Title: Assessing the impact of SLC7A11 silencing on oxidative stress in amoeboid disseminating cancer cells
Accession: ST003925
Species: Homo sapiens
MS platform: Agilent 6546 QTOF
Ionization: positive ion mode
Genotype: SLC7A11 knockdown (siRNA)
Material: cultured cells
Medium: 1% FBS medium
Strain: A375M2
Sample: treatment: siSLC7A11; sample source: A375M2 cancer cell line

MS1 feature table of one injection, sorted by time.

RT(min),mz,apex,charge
19.48,415.206,1.1e4,1
19.48,419.201,9.8e3,-
19.48,495.297,8.8e3,-
19.48,335.254,4.9e3,-
19.50,477.206,6.0e3,-
19.52,189.126,1.1e4,-
19.53,249.183,2.3e4,-
19.53,493.238,2.3e4,1
19.53,269.206,6.5e3,-
19.55,352.243,2.4e4,1
19.55,539.440,6.9e3,-
19.55,866.644,6.7e3,-
19.55,780.546,6.1e3,-
19.55,339.343,5.3e3,-
19.55,837.337,5.3e3,-
19.55,270.278,5.0e3,-
19.55,831.564,4.8e3,-
19.57,269.207,5.4e3,-
19.57,562.319,5.4e3,-
19.57,270.241,4.8e3,-
19.58,318.238,5.9e3,-
19.60,338.339,1.3e4,-
19.60,457.274,7.1e3,-
19.62,471.290,1.0e4,1
19.62,556.271,8.3e3,-
19.62,577.201,7.6e3,-
19.62,793.313,5.0e3,-
19.62,732.548,4.6e3,-
19.63,235.131,2.3e4,1
19.63,315.134,2.3e4,1
19.63,179.105,1.1e4,-
19.63,322.236,9.3e3,-
19.63,595.239,8.2e3,1
19.63,601.356,4.8e3,-
19.63,927.385,4.6e3,1
19.65,203.105,2.0e4,1
19.65,277.178,1.9e4,1
19.65,435.196,1.4e4,-
19.65,813.562,1.3e4,1
19.65,575.331,1.2e4,1
